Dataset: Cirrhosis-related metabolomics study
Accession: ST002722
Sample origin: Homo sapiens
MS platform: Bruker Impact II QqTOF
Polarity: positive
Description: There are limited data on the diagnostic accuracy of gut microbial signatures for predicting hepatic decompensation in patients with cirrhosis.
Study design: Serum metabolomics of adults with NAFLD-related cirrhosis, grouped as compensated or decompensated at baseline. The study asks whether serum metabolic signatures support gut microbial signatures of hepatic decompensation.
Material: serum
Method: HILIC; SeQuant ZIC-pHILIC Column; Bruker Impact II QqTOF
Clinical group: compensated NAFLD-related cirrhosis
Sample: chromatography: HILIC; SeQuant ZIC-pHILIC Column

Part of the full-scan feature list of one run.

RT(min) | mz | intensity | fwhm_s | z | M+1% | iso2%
12.47 | 159.050 | 4.6e2 | 4 | - | - | -
12.48 | 171.097 | 6.1e2 | 8 | - | - | -
12.51 | 282.120 | 4.1e2 | 5 | - | - | -
12.56 | 178.059 | 1.9e3 | 21 | - | - | -
12.57 | 188.176 | 4.4e2 | 4 | - | - | -
12.57 | 83.022 | 1.4e3 | 20 | - | - | -
12.60 | 200.041 | 5.9e2 | 21 | - | - | -
12.62 | 157.080 | 2.1e3 | 46 | - | - | -
12.66 | 108.056 | 7.7e2 | 21 | - | - | -
12.69 | 309.128 | 1.6e3 | 4 | - | - | -
12.69 | 130.050 | 1.3e3 | 10 | - | - | -
12.73 | 311.199 | 2.0e3 | 17 | - | - | -
12.73 | 295.168 | 1.2e3 | 15 | - | - | -
12.78 | 593.004 | 2.4e3 | 9 | 1 | 34 | -
12.78 | 248.021 | 2.3e3 | 10 | - | - | -
12.78 | 478.008 | 2.0e3 | 9 | - | - | -
12.78 | 707.994 | 1.9e3 | 9 | 1 | 37 | -
12.78 | 137.984 | 1.6e3 | 17 | - | - | -
12.78 | 230.995 | 1.6e3 | 8 | - | - | -
12.78 | 822.985 | 1.4e3 | 9 | - | - | -
12.78 | 135.024 | 1.2e3 | 11 | - | - | -
12.78 | 937.984 | 1.0e3 | 10 | - | - | -
12.78 | 363.013 | 6.4e2 | 10 | - | - | -
12.83 | 116.002 | 1.3e3 | 11 | - | - | -
12.83 | 650.500 | 1.1e3 | 9 | - | - | -
12.83 | 314.223 | 9.7e2 | 13 | - | - | -
12.88 | 827.942 | 5.7e2 | 13 | - | - | -
12.88 | 329.210 | 4.4e2 | 12 | - | - | -
12.88 | 942.941 | 7.1e2 | 13 | - | - | -
12.88 | 252.977 | 6.8e2 | 15 | - | - | -
12.88 | 482.964 | 5.9e2 | 12 | - | - | -
12.88 | 712.952 | 5.8e2 | 12 | - | - | -
12.88 | 313.215 | 9.0e2 | 11 | - | - | -
12.88 | 312.201 | 6.0e2 | 12 | - | - | -
12.89 | 120.957 | 6.4e2 | 14 | - | - | -
12.90 | 111.056 | 2.1e3 | 88 | - | - | -
12.95 | 212.096 | 8.2e2 | 19 | - | - | -
12.96 | 147.077 | 1.9e3 | 5 | - | - | -
12.96 | 116.071 | 6.3e2 | 15 | - | - | -
12.97 | 228.195 | 8.4e2 | 22 | - | - | -
13.02 | 132.102 | 5.1e2 | 11 | - | - | -
13.06 | 108.056 | 9.8e2 | 44 | - | - | -
13.11 | 264.217 | 5.3e2 | 5 | - | - | -
13.17 | 124.088 | 5.0e2 | 4 | - | - | -
13.19 | 81.031 | 5.6e2 | 6 | - | - | -
13.21 | 159.051 | 4.6e2 | 9 | - | - | -
13.29 | 247.209 | 5.2e2 | 5 | - | - | -
13.32 | 733.332 | 5.5e2 | 14 | - | - | -
13.32 | 228.197 | 4.4e2 | 8 | - | - | -
13.33 | 102.128 | 5.3e2 | 16 | - | - | -
13.34 | 119.090 | 6.4e2 | 7 | - | - | -
13.34 | 175.028 | 5.3e2 | 7 | - | - | -
13.37 | 200.041 | 1.1e3 | 58 | - | - | -
13.43 | 178.059 | 2.4e3 | 69 | - | - | -
13.46 | 264.217 | 4.8e2 | 11 | - | - | -
13.46 | 102.127 | 4.3e2 | 3 | - | - | -
13.48 | 179.130 | 4.8e2 | 6 | - | - | -
13.52 | 241.032 | 6.5e2 | 20 | - | - | -
13.54 | 159.051 | 6.4e2 | 4 | - | - | -
13.54 | 132.102 | 5.9e2 | 6 | - | - | -
13.54 | 175.029 | 5.4e2 | 7 | - | - | -
13.58 | 733.326 | 5.3e2 | 7 | - | - | -
13.62 | 264.218 | 5.1e2 | 6 | - | - | -
13.63 | 81.031 | 5.9e2 | 15 | - | - | -
13.65 | 102.128 | 5.6e2 | 27 | - | - | -
13.68 | 132.103 | 7.2e2 | 6 | - | - | -
13.68 | 311.200 | 4.0e2 | 2 | - | - | -
13.72 | 157.018 | 5.6e2 | 4 | - | - | -
13.83 | 311.199 | 5.6e2 | 5 | - | - | -
13.85 | 733.328 | 3.7e2 | 2 | - | - | -
13.86 | 162.112 | 5.1e2 | 5 | - | - | -
13.91 | 157.018 | 7.6e2 | 25 | - | - | -
13.93 | 132.103 | 7.6e2 | 6 | - | - | -
13.94 | 108.055 | 5.8e2 | 6 | - | - | -
13.94 | 81.031 | 5.5e2 | 10 | - | - | -
13.99 | 175.029 | 5.4e2 | 5 | - | - | -
13.99 | 116.071 | 5.3e2 | 4 | - | - | -
13.99 | 125.072 | 6.7e2 | 26 | - | - | -
13.99 | 264.216 | 5.1e2 | 11 | - | - | -
14.01 | 311.199 | 4.4e2 | 7 | - | - | -
14.07 | 125.072 | 5.3e2 | 13 | - | - | -
14.07 | 82.026 | 5.2e2 | 4 | - | - | -
14.07 | 175.028 | 4.7e2 | 8 | - | - | -
14.09 | 733.327 | 4.8e2 | 3 | - | - | -
14.12 | 241.032 | 4.6e2 | 5 | - | - | -
14.15 | 119.090 | 5.9e2 | 4 | - | - | -
14.18 | 131.119 | 5.5e2 | 4 | - | - | -
14.31 | 116.071 | 7.5e2 | 12 | - | - | -
14.31 | 155.975 | 4.9e2 | 5 | - | - | -
14.33 | 264.218 | 4.8e2 | 9 | - | - | -
14.35 | 81.031 | 7.6e2 | 24 | - | - | -
14.36 | 102.128 | 6.1e2 | 10 | - | - | -
14.37 | 170.093 | 6.3e2 | 19 | - | - | -
14.46 | 315.233 | 5.4e2 | 5 | - | - | -
14.47 | 204.154 | 1.1e3 | 21 | - | - | -
14.53 | 190.163 | 7.6e2 | 17 | - | - | -
14.56 | 130.087 | 5.8e2 | 18 | - | - | -
14.58 | 228.196 | 4.5e2 | 11 | - | - | -
14.60 | 102.128 | 4.9e2 | 3 | - | - | -
14.60 | 157.080 | 6.5e2 | 15 | - | - | -
14.60 | 733.333 | 5.2e2 | 4 | - | - | -
14.60 | 264.216 | 4.5e2 | 5 | - | - | -
14.68 | 205.155 | 7.7e2 | 10 | - | - | -
14.68 | 175.028 | 5.3e2 | 14 | - | - | -
14.68 | 116.071 | 4.7e2 | 3 | - | - | -
14.73 | 311.200 | 5.6e2 | 12 | - | - | -
14.73 | 315.228 | 4.9e2 | 5 | - | - | -
14.75 | 132.102 | 5.0e2 | 9 | - | - | -
14.76 | 81.031 | 7.5e2 | 8 | - | - | -
14.79 | 205.155 | 8.6e2 | 9 | - | - | -
14.79 | 102.127 | 5.7e2 | 3 | - | - | -
14.81 | 119.090 | 5.0e2 | 2 | - | - | -
14.84 | 116.071 | 5.4e2 | 4 | - | - | -
14.87 | 157.081 | 5.7e2 | 2 | - | - | -
14.91 | 132.103 | 6.0e2 | 11 | - | - | -
14.93 | 264.217 | 5.6e2 | 15 | - | - | -
14.93 | 125.072 | 6.2e2 | 18 | - | - | -
14.93 | 315.231 | 5.8e2 | 10 | - | - | -
14.93 | 311.201 | 5.8e2 | 8 | - | - | -
14.95 | 175.028 | 5.6e2 | 5 | - | - | -
14.95 | 228.196 | 5.2e2 | 5 | - | - | -
15.00 | 173.985 | 6.9e2 | 10 | - | - | -
15.00 | 116.071 | 5.2e2 | 6 | - | - | -
15.02 | 81.031 | 5.1e2 | 6 | - | - | -
15.04 | 228.198 | 4.5e2 | 3 | - | - | -
15.07 | 140.069 | 6.2e2 | 3 | - | - | -
15.08 | 111.056 | 7.0e2 | 8 | - | - | -
15.08 | 203.150 | 8.1e2 | 5 | - | - | -
15.10 | 81.031 | 6.2e2 | 7 | - | - | -
15.11 | 311.201 | 7.0e2 | 12 | - | - | -
15.13 | 143.054 | 4.7e2 | 7 | - | - | -
15.17 | 157.081 | 6.1e2 | 9 | - | - | -
15.20 | 264.216 | 6.1e2 | 10 | - | - | -
15.22 | 111.055 | 6.4e2 | 8 | - | - | -
15.24 | 119.090 | 6.2e2 | 7 | - | - | -
15.24 | 203.150 | 4.1e2 | 4 | - | - | -
15.25 | 132.102 | 6.8e2 | 5 | - | - | -
15.27 | 81.031 | 4.8e2 | 8 | - | - | -
15.30 | 311.200 | 6.5e2 | 12 | - | - | -
15.33 | 125.072 | 4.5e2 | 6 | - | - | -
15.34 | 147.115 | 6.4e2 | 7 | - | - | -
15.35 | 130.087 | 1.6e3 | 11 | - | - | -
15.36 | 183.111 | 8.9e2 | 16 | - | - | -
15.43 | 173.986 | 7.0e2 | 8 | - | - | -
15.43 | 315.231 | 5.7e2 | 2 | - | - | -
15.43 | 134.082 | 7.8e2 | 9 | - | - | -
15.45 | 132.103 | 4.8e2 | 10 | - | - | -
15.45 | 116.071 | 6.6e2 | 12 | - | - | -
15.49 | 264.216 | 6.1e2 | 12 | - | - | -
15.50 | 191.139 | 8.6e2 | 14 | - | - | -
15.50 | 125.072 | 4.5e2 | 5 | - | - | -
15.53 | 487.214 | 5.3e2 | 8 | - | - | -
15.53 | 125.072 | 4.5e2 | 5 | - | - | -
15.58 | 175.029 | 5.2e2 | 15 | - | - | -
15.59 | 173.986 | 6.4e2 | 7 | - | - | -
15.64 | 147.113 | 5.2e2 | 10 | - | - | -
15.65 | 81.031 | 5.1e2 | 7 | - | - | -
15.66 | 311.198 | 5.5e2 | 7 | - | - | -
15.68 | 189.135 | 7.4e2 | 14 | - | - | -
15.69 | 73.064 | 4.9e2 | 5 | - | - | -
15.71 | 116.071 | 7.4e2 | 12 | - | - | -
15.72 | 310.168 | 9.4e2 | 12 | - | - | -
15.73 | 315.233 | 6.4e2 | 7 | - | - | -
15.75 | 125.071 | 5.2e2 | 8 | - | - | -
15.75 | 73.065 | 5.1e2 | 2 | - | - | -
15.78 | 311.203 | 5.7e2 | 4 | - | - | -
15.78 | 247.208 | 5.7e2 | 4 | - | - | -
15.78 | 172.991 | 4.6e2 | 3 | - | - | -
15.79 | 331.147 | 1.0e3 | 16 | - | - | -
15.84 | 132.102 | 6.9e2 | 15 | - | - | -
15.85 | 310.169 | 7.6e2 | 9 | - | - | -
15.85 | 311.199 | 7.7e2 | 4 | - | - | -
15.86 | 315.230 | 4.8e2 | 3 | - | - | -
15.87 | 81.031 | 6.1e2 | 5 | - | - | -
15.94 | 311.202 | 5.5e2 | 5 | - | - | -
16.01 | 189.135 | 1.3e3 | 14 | - | - | -
16.01 | 157.018 | 8.6e2 | 117 | - | - | -
16.01 | 315.230 | 6.2e2 | 6 | - | - | -
16.01 | 110.071 | 5.9e2 | 9 | - | - | -
16.01 | 337.174 | 5.8e2 | 8 | - | - | -
16.04 | 161.129 | 1.2e3 | 17 | - | - | -
16.08 | 645.354 | 5.4e2 | 10 | - | - | -
16.08 | 119.090 | 4.6e2 | 14 | - | - | -
16.11 | 477.268 | 6.6e2 | 9 | - | - | -
16.11 | 147.078 | 3.8e2 | 8 | - | - | -
16.14 | 212.095 | 7.9e2 | 21 | - | - | -
16.17 | 102.092 | 9.7e2 | 18 | - | - | -
16.20 | 623.373 | 6.7e2 | 19 | - | - | -
16.20 | 294.221 | 1.2e3 | 16 | - | - | -
16.25 | 315.200 | 1.1e3 | 19 | - | - | -
16.25 | 170.095 | 7.6e2 | 28 | - | - | -
16.25 | 101.107 | 1.1e3 | 14 | - | - | -
16.25 | 337.174 | 9.9e2 | 12 | - | - | -
16.25 | 477.269 | 8.8e2 | 5 | - | - | -
16.32 | 157.018 | 8.2e2 | 5 | - | - | -
16.34 | 173.985 | 6.6e2 | 17 | - | - | -
16.36 | 114.067 | 2.0e3 | 108 | - | - | -
16.36 | 175.120 | 7.6e2 | 29 | - | - | -
16.37 | 81.031 | 5.6e2 | 3 | - | - | -
16.43 | 279.202 | 1.6e3 | 12 | - | - | -
16.43 | 264.216 | 5.5e2 | 13 | - | - | -
16.60 | 158.997 | 4.0e2 | 10 | - | - | -
16.62 | 287.168 | 5.4e2 | 5 | - | - | -
16.68 | 177.062 | 1.2e3 | 9 | - | - | -
16.70 | 138.054 | 5.4e2 | 6 | - | - | -
16.73 | 311.202 | 4.8e2 | 7 | - | - | -
16.74 | 264.217 | 5.3e2 | 10 | - | - | -
16.78 | 155.975 | 1.5e3 | 18 | - | - | -
16.81 | 172.990 | 5.1e2 | 5 | - | - | -
16.82 | 274.187 | 1.3e3 | 13 | - | - | -
16.85 | 83.021 | 2.4e3 | 23 | - | - | -
16.87 | 81.031 | 4.4e2 | 3 | - | - | -
16.89 | 315.230 | 4.3e2 | 4 | - | - | -
16.89 | 125.072 | 3.9e2 | 4 | - | - | -
16.90 | 311.201 | 7.7e2 | 5 | - | - | -
16.92 | 157.018 | 8.6e2 | 46 | - | - | -
16.98 | 130.098 | 1.8e3 | 12 | - | - | -
17.04 | 371.212 | 2.2e3 | 8 | - | - | -
17.04 | 349.230 | 1.2e3 | 10 | - | - | -
17.04 | 173.985 | 6.9e2 | 28 | - | - | -
17.06 | 158.093 | 8.8e2 | 15 | - | - | -
17.07 | 125.071 | 5.0e2 | 8 | - | - | -
17.11 | 140.070 | 1.8e3 | 14 | - | - | -
17.11 | 292.197 | 1.8e3 | 9 | - | - | -
17.11 | 155.079 | 5.1e2 | 13 | - | - | -
17.11 | 140.069 | 1.7e3 | 16 | - | - | -
17.11 | 82.026 | 1.0e3 | 9 | - | - | -
17.11 | 344.985 | 6.4e2 | 62 | - | - | -
17.16 | 404.973 | 2.2e3 | 12 | - | - | -
17.16 | 240.967 | 1.7e3 | 12 | - | - | -
17.21 | 814.988 | 2.4e3 | 15 | - | - | -
17.21 | 383.090 | 2.0e3 | 18 | - | - | -
17.21 | 780.995 | 1.6e3 | 15 | - | - | -
17.21 | 739.995 | 1.5e3 | 15 | - | - | -
17.21 | 547.095 | 1.4e3 | 18 | - | - | -
17.21 | 821.997 | 1.4e3 | 21 | - | - | -
17.21 | 179.091 | 1.3e3 | 15 | - | - | -
17.21 | 978.988 | 1.1e3 | 15 | - | - | -
17.21 | 465.090 | 9.2e2 | 18 | - | - | -
17.21 | 657.988 | 9.0e2 | 18 | - | - | -
17.26 | 623.999 | 1.7e3 | 15 | - | - | -
17.26 | 896.994 | 1.4e3 | 15 | - | - | -
17.26 | 747.504 | 1.4e3 | 50 | - | - | -
17.26 | 945.002 | 1.2e3 | 15 | - | - | -
17.26 | 862.996 | 1.2e3 | 15 | - | - | -
17.26 | 301.086 | 9.4e2 | 24 | - | - | -
17.26 | 629.097 | 9.0e2 | 15 | - | - | -
17.31 | 829.507 | 1.7e3 | 47 | 2 | 154 | -
17.31 | 788.504 | 1.5e3 | 50 | - | - | -
17.31 | 591.006 | 5.8e2 | 21 | - | - | -
17.31 | 244.954 | 4.3e2 | 18 | - | - | -
17.36 | 165.014 | 9.6e2 | 50 | - | - | -
17.36 | 838.684 | 8.3e2 | 35 | - | - | -
17.41 | 714.511 | 8.2e2 | 38 | - | - | -
17.41 | 893.683 | 7.6e2 | 24 | - | - | -
17.41 | 837.523 | 6.5e2 | 32 | - | - | -
17.41 | 543.981 | 6.0e2 | 35 | - | - | -
17.46 | 975.357 | 1.2e3 | 32 | - | - | -
17.46 | 943.353 | 8.0e2 | 35 | - | - | -
17.46 | 888.343 | 7.8e2 | 41 | - | - | -
17.46 | 269.204 | 7.4e2 | 21 | - | - | -
17.46 | 788.355 | 6.7e2 | 32 | - | - | -
17.46 | 755.512 | 6.6e2 | 33 | - | - | -
17.46 | 119.009 | 6.5e2 | 47 | - | - | -
17.51 | 952.009 | 2.3e3 | 47 | 1 | 49 | -
17.51 | 104.980 | 2.1e3 | 35 | - | - | -
17.51 | 755.011 | 2.0e3 | 41 | - | - | -
17.51 | 556.010 | 2.0e3 | 32 | - | - | -
17.51 | 948.021 | 1.4e3 | 35 | - | - | -
17.51 | 911.512 | 1.4e3 | 47 | - | - | -
17.51 | 205.006 | 1.3e3 | 35 | - | - | -
17.51 | 920.689 | 1.3e3 | 32 | 3 | 85 | -
17.51 | 838.349 | 1.3e3 | 32 | - | - | -
17.51 | 866.020 | 1.1e3 | 35 | - | - | -
17.51 | 269.122 | 9.8e2 | 30 | - | - | -
17.51 | 163.035 | 8.6e2 | 38 | - | - | -
17.51 | 83.046 | 8.5e2 | 21 | - | - | -
17.51 | 596.929 | 7.8e2 | 32 | - | - | -
17.51 | 447.019 | 6.1e2 | 12 | - | - | -
17.51 | 916.007 | 5.3e2 | 38 | - | - | -
17.51 | 971.021 | 5.1e2 | 32 | - | - | -
17.51 | 872.003 | 5.0e2 | 41 | - | - | -
17.51 | 514.887 | 4.6e2 | 18 | - | - | -
17.51 | 490.960 | 4.0e2 | 30 | - | - | -
17.56 | 897.690 | 2.1e3 | 30 | 3 | 83 | -
17.56 | 979.696 | 2.1e3 | 32 | - | - | -
17.56 | 925.357 | 2.0e3 | 27 | - | - | -
17.56 | 952.362 | 1.7e3 | 32 | - | - | -
17.56 | 980.028 | 1.7e3 | 30 | - | - | -
17.56 | 893.017 | 1.7e3 | 38 | 3 | 83 | -
17.56 | 283.014 | 1.1e3 | 30 | - | - | -
17.56 | 815.688 | 1.1e3 | 32 | 3 | 85 | -
17.56 | 1002.682 | 1.1e3 | 12 | - | - | -
17.56 | 970.346 | 1.1e3 | 41 | - | - | -
17.56 | 952.511 | 1.1e3 | 47 | 2 | 106 | -
17.56 | 948.360 | 6.2e2 | 32 | - | - | -
17.56 | 1003.018 | 6.0e2 | 29 | - | - | -
17.61 | 186.978 | 2.0e3 | 21 | - | - | -
17.61 | 920.351 | 1.9e3 | 35 | - | - | -
17.61 | 870.357 | 1.7e3 | 29 | 3 | 90 | -
17.61 | 975.022 | 1.4e3 | 35 | - | - | -
17.61 | 1002.354 | 1.3e3 | 35 | - | - | -
17.61 | 721.518 | 1.3e3 | 35 | - | - | -
17.61 | 432.939 | 7.7e2 | 20 | - | - | -
17.61 | 846.029 | 7.5e2 | 32 | - | - | -
17.61 | 515.176 | 7.4e2 | 30 | - | - | -
17.61 | 948.345 | 7.3e2 | 29 | - | - | -
17.61 | 861.017 | 7.3e2 | 26 | - | - | -
17.61 | 82.034 | 7.0e2 | 47 | - | - | -
17.61 | 529.024 | 6.8e2 | 27 | - | - | -
17.61 | 834.009 | 6.5e2 | 18 | - | - | -
17.61 | 201.011 | 5.5e2 | 27 | - | - | -
17.61 | 190.003 | 5.3e2 | 24 | - | - | -
17.61 | 625.987 | 4.8e2 | 38 | - | - | -
17.66 | 590.004 | 2.1e3 | 50 | - | - | -
17.66 | 631.507 | 2.0e3 | 50 | - | - | -
17.66 | 865.686 | 1.6e3 | 32 | - | - | -
17.66 | 947.686 | 1.5e3 | 35 | - | - | -
17.66 | 952.697 | 1.4e3 | 30 | - | - | -
17.66 | 925.696 | 1.1e3 | 27 | - | - | -
17.66 | 943.015 | 9.7e2 | 47 | - | - | -
17.66 | 980.355 | 9.7e2 | 32 | - | - | -
17.66 | 993.512 | 9.3e2 | 38 | - | - | -
17.66 | 915.686 | 8.3e2 | 32 | - | - | -
17.66 | 549.001 | 6.5e2 | 35 | - | - | -
17.66 | 707.000 | 6.2e2 | 35 | - | - | -
17.66 | 789.993 | 6.1e2 | 32 | - | - | -
17.66 | 811.340 | 6.0e2 | 27 | - | - | -
17.66 | 146.020 | 5.9e2 | 41 | - | - | -
17.66 | 556.510 | 5.6e2 | 35 | - | - | -
17.66 | 889.009 | 5.2e2 | 15 | - | - | -
17.71 | 912.011 | 1.5e3 | 47 | - | - | -
17.71 | 975.688 | 7.7e2 | 23 | - | - | -
17.71 | 997.685 | 7.1e2 | 32 | - | - | -
17.75 | 584.996 | 1.4e3 | 53 | - | - | -
17.75 | 228.984 | 8.8e2 | 41 | - | - | -
17.75 | 866.354 | 8.8e2 | 41 | - | - | -
17.75 | 128.954 | 7.6e2 | 64 | - | - | -
17.75 | 262.984 | 4.8e2 | 26 | - | - | -
17.80 | 665.500 | 8.7e2 | 53 | - | - | -
17.80 | 789.000 | 6.7e2 | 26 | - | - | -
17.85 | 590.506 | 8.4e2 | 47 | - | - | -
17.85 | 707.988 | 6.3e2 | 38 | - | - | -
17.85 | 833.675 | 3.9e2 | 14 | - | - | -
17.89 | 978.997 | 6.8e2 | 41 | - | - | -
17.94 | 650.985 | 1.5e3 | 20 | - | - | -
17.94 | 404.973 | 7.2e2 | 32 | - | - | -
17.94 | 244.956 | 4.0e2 | 38 | - | - | -
17.99 | 687.005 | 2.3e3 | 12 | - | - | -
17.99 | 769.002 | 2.0e3 | 12 | - | - | -
17.99 | 638.996 | 1.7e3 | 12 | - | - | -
17.99 | 646.002 | 1.4e3 | 12 | - | - | -
17.99 | 885.003 | 1.2e3 | 14 | - | - | -
18.04 | 940.995 | 1.9e3 | 15 | - | - | -
18.04 | 926.983 | 1.6e3 | 18 | - | - | -
18.04 | 360.958 | 4.3e2 | 21 | - | - | -
18.09 | 844.981 | 2.4e3 | 18 | - | - | -
18.09 | 352.960 | 1.2e3 | 32 | - | - | -
18.09 | 687.980 | 1.1e3 | 12 | - | - | -
18.09 | 818.978 | 9.9e2 | 12 | - | - | -
18.14 | 188.954 | 2.0e3 | 30 | - | - | -
18.14 | 874.967 | 2.0e3 | 15 | - | - | -
18.14 | 666.957 | 1.3e3 | 15 | - | - | -
18.14 | 502.951 | 1.2e3 | 26 | - | - | -
18.14 | 956.969 | 8.4e2 | 12 | - | - | -
18.14 | 654.966 | 6.7e2 | 26 | - | - | -
18.19 | 860.952 | 2.4e3 | 21 | - | - | -
18.19 | 808.939 | 1.8e3 | 21 | 1 | 32 | -
18.19 | 106.951 | 1.5e3 | 30 | - | - | -
18.19 | 890.941 | 1.2e3 | 15 | - | - | -
18.19 | 682.931 | 1.1e3 | 24 | - | - | -
18.19 | 764.933 | 1.1e3 | 21 | - | - | -
18.19 | 748.958 | 8.2e2 | 21 | - | - | -
18.19 | 697.950 | 7.9e2 | 12 | - | - | -
18.19 | 958.940 | 6.2e2 | 18 | - | - | -
18.24 | 794.925 | 1.8e3 | 12 | - | - | -
18.24 | 518.924 | 1.8e3 | 23 | - | - | -
18.24 | 384.947 | 1.3e3 | 21 | - | - | -
18.29 | 742.906 | 1.5e3 | 15 | - | - | -
18.29 | 600.926 | 1.4e3 | 26 | - | - | -
18.29 | 534.940 | 1.2e3 | 23 | - | - | -
18.29 | 580.904 | 1.1e3 | 22 | - | - | -
18.33 | 578.904 | 2.4e3 | 18 | - | - | -
18.33 | 660.905 | 1.8e3 | 21 | - | - | -
18.33 | 436.922 | 1.2e3 | 22 | - | - | -
18.33 | 550.914 | 1.2e3 | 25 | - | - | -
18.33 | 698.904 | 1.2e3 | 21 | - | - | -
18.33 | 468.911 | 8.2e2 | 25 | - | - | -
18.33 | 714.882 | 7.6e2 | 16 | - | - | -
18.33 | 796.890 | 7.4e2 | 18 | - | - | -
18.33 | 420.947 | 7.1e2 | 25 | - | - | -
18.38 | 564.889 | 2.2e3 | 21 | - | - | -
18.38 | 496.905 | 1.8e3 | 23 | - | - | -
18.38 | 534.899 | 1.7e3 | 19 | - | - | -
18.38 | 646.891 | 1.5e3 | 22 | - | - | -
18.38 | 728.894 | 1.5e3 | 18 | - | - | -
18.38 | 616.905 | 1.5e3 | 20 | - | - | -
18.38 | 550.874 | 9.8e2 | 17 | - | - | -
18.43 | 368.934 | 1.4e3 | 26 | - | - | -
18.43 | 482.886 | 1.3e3 | 20 | - | - | -
